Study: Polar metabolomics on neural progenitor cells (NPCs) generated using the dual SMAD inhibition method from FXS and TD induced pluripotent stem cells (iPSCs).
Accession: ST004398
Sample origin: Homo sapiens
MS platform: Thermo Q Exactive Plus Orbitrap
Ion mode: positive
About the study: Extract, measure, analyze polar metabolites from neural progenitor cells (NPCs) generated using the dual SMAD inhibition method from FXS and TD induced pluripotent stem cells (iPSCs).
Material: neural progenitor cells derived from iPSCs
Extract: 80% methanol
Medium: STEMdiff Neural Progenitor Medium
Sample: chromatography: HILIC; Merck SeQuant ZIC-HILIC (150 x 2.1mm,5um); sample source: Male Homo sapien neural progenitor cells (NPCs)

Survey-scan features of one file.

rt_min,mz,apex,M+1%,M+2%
3.94,101.116,5.7e4,-,-
3.94,186.112,5.3e4,-,-
3.94,244.932,3.8e4,-,-
3.94,182.092,3.8e4,-,-
3.96,89.108,2.7e5,-,-
3.96,85.029,1.2e5,-,-
3.96,233.152,9.6e4,-,-
3.96,154.086,6.5e4,-,-
3.96,133.097,5.2e4,-,-
3.96,680.480,4.2e4,-,-
3.99,218.211,2.3e5,-,-
3.99,173.081,7.1e4,-,-
3.99,212.033,4.4e4,-,-
3.99,212.085,4.1e4,-,-
4.01,144.927,1.7e5,-,-
4.01,94.066,1.0e5,-,-
4.01,232.170,8.8e4,-,-
4.03,95.061,4.8e5,-,-
4.03,215.154,4.6e5,16,-
4.03,169.134,3.3e5,-,-
4.03,155.154,3.2e5,-,-
4.03,109.076,2.6e5,-,-
4.03,172.133,1.9e5,-,-
4.03,217.105,1.7e5,-,-
4.03,163.075,1.6e5,-,-
4.03,125.107,1.6e5,-,-
4.03,150.113,1.3e5,-,-
4.03,185.128,1.2e5,-,-
4.03,123.092,1.1e5,-,-
4.03,185.111,9.4e4,-,-
4.03,110.060,9.1e4,-,-
4.03,243.185,9.0e4,-,-
4.03,254.102,8.6e4,-,-
4.03,200.237,8.5e4,-,-
4.03,128.143,7.9e4,-,-
4.03,171.138,7.4e4,-,-
4.03,133.076,6.8e4,-,-
4.03,187.144,5.9e4,-,-
4.03,269.161,5.5e4,-,-
4.03,158.118,5.2e4,-,-
4.03,177.077,5.1e4,-,-
4.03,125.038,4.9e4,-,-
4.03,416.373,4.6e4,-,-
4.03,81.070,4.0e4,-,-
4.06,144.102,1.9e5,-,-
4.06,159.100,1.7e5,-,-
4.06,261.131,1.3e5,-,-
4.06,153.077,9.9e4,-,-
4.06,161.082,8.5e4,-,-
4.06,170.093,7.1e4,-,-
4.06,148.112,6.2e4,-,-
4.06,277.105,6.2e4,-,-
4.06,121.076,6.1e4,-,-
4.06,264.196,5.9e4,-,-
4.06,141.051,5.6e4,-,-
4.06,139.075,4.4e4,-,-
4.08,268.104,3.6e5,-,-
4.08,203.107,5.2e4,-,-
4.08,112.112,5.0e4,-,-
4.08,277.128,4.8e4,-,-
4.08,235.080,4.5e4,-,-
4.10,128.071,2.7e5,-,-
4.13,455.185,2.5e5,-,-
4.13,298.347,2.4e5,-,-
4.13,306.072,1.7e5,-,-
4.13,305.157,1.3e5,-,-
4.13,368.425,1.2e5,-,-
4.13,172.043,1.2e5,-,-
4.13,83.085,1.0e5,-,-
4.13,256.263,7.1e4,-,-
4.13,198.128,5.6e4,-,-
4.13,229.170,5.2e4,-,-
4.13,73.085,5.0e4,-,-
4.13,275.175,4.7e4,-,-
4.15,266.080,5.6e5,-,-
4.15,178.035,1.0e5,-,-
4.15,509.170,9.6e4,-,-
4.15,161.111,7.8e4,-,-
4.15,271.319,7.7e4,-,-
4.15,206.067,7.4e4,-,-
4.15,229.236,4.3e4,-,-
4.18,487.188,3.1e5,-,-
4.18,677.297,9.2e4,-,-
4.18,124.039,9.0e4,-,-
4.18,162.076,8.8e4,-,-
4.18,164.038,7.6e4,-,-
4.18,167.118,5.8e4,-,-
4.18,211.096,5.2e4,-,-
4.18,327.078,4.8e4,-,-
4.20,201.196,2.4e5,-,-
4.20,223.732,2.0e5,-,-
4.20,83.085,1.8e5,-,-
4.20,220.518,1.5e5,-,-
4.20,326.182,1.4e5,-,-
4.20,208.100,9.1e4,-,-
4.20,101.060,8.3e4,-,-
4.20,675.317,8.3e4,-,-
4.20,253.158,8.2e4,-,-
4.22,902.467,5.8e5,39,17
4.22,288.253,3.5e5,-,-
4.22,309.184,2.3e5,-,-
4.22,220.515,2.0e5,-,-
4.22,295.168,1.5e5,-,-
4.22,343.189,1.2e5,-,-
4.22,282.053,1.2e5,-,-
4.22,702.288,1.2e5,-,-
4.22,142.033,1.1e5,-,-
4.22,678.294,9.0e4,-,-
4.22,141.041,8.9e4,-,-
4.22,123.011,8.4e4,-,-
4.22,82.066,7.9e4,-,-
4.22,212.164,7.7e4,-,-
4.22,73.814,7.0e4,-,-
4.22,239.128,6.3e4,-,-
4.22,122.027,6.2e4,-,-
4.25,683.306,5.4e5,67,-
4.25,76.257,1.4e5,-,-
4.25,100.824,1.4e5,-,-
4.25,923.396,1.4e5,64,-
4.25,930.499,8.4e4,-,-
4.25,150.066,8.1e4,-,-
4.25,204.088,6.8e4,-,-
4.27,481.180,3.9e5,-,-
4.27,709.390,2.9e5,31,-
4.27,222.152,1.8e5,-,-
4.27,708.297,1.8e5,-,-
4.27,128.107,1.6e5,-,-
4.27,222.137,1.6e5,-,-
4.27,222.009,1.6e5,-,-
4.27,434.207,1.4e5,-,-
4.27,685.306,9.7e4,-,-
4.29,140.082,6.0e5,-,-
4.29,101.071,5.8e5,-,-
4.29,168.069,5.1e5,-,-
4.29,126.066,4.7e5,-,-
4.29,134.027,4.4e5,-,-
4.29,295.205,4.0e5,-,-
4.29,143.154,3.3e5,-,-
4.29,136.087,3.2e5,-,-
4.29,222.134,2.8e5,-,-
4.29,102.067,2.6e5,-,-
4.29,222.079,2.6e5,-,-
4.29,138.066,2.5e5,-,-
4.29,120.102,2.3e5,-,-
4.29,83.086,1.9e5,-,-
4.29,117.066,1.9e5,-,-
4.29,128.082,1.9e5,-,-
4.29,141.077,1.9e5,-,-
4.29,321.221,1.8e5,-,-
4.29,164.082,1.7e5,-,-
4.29,84.056,1.7e5,-,-
4.29,108.056,1.5e5,-,-
4.29,388.342,1.5e5,-,-
4.29,400.244,1.2e5,-,-
4.29,85.040,1.2e5,-,-
4.29,126.103,1.2e5,-,-
4.29,193.108,1.1e5,-,-
4.29,157.097,1.1e5,-,-
4.29,191.093,1.1e5,-,-
4.29,312.167,1.1e5,-,-
4.29,157.134,1.0e5,-,-
4.29,127.050,1.0e5,-,-
4.29,203.103,9.4e4,-,-
4.29,168.077,8.6e4,-,-
4.29,283.168,8.5e4,-,-
4.29,177.077,8.3e4,-,-
4.29,173.082,7.7e4,-,-
4.29,211.133,7.4e4,-,-
4.29,213.123,7.1e4,-,-
4.29,131.082,7.1e4,-,-
4.29,97.992,7.0e4,-,-
4.29,344.228,6.8e4,-,-
4.29,448.290,6.1e4,-,-
4.32,222.148,3.6e5,-,-
4.32,280.169,1.8e5,-,-
4.32,179.093,1.7e5,-,-
4.32,159.149,1.2e5,-,-
4.32,675.819,9.4e4,-,-
4.32,142.159,8.0e4,-,-
4.32,213.094,6.9e4,-,-
4.34,285.124,3.8e5,22,-
4.34,246.093,3.5e5,-,-
4.34,133.079,2.7e5,-,-
4.34,676.293,2.5e5,-,-
4.34,163.133,1.8e5,-,-
4.34,516.426,1.5e5,-,-
4.34,222.221,1.5e5,-,-
4.34,315.272,1.4e5,-,-
4.34,468.205,8.7e4,-,-
4.34,677.200,8.6e4,-,-
4.34,173.165,7.6e4,-,-
4.34,199.185,7.6e4,-,-
4.34,153.066,5.6e4,-,-
4.36,251.069,4.2e5,-,-
4.36,441.226,4.0e5,19,-
4.36,176.038,2.2e5,-,-
4.36,392.221,1.9e5,-,-
4.36,220.162,7.8e4,-,-
4.39,174.112,1.3e5,-,-
4.39,83.086,1.1e5,-,-
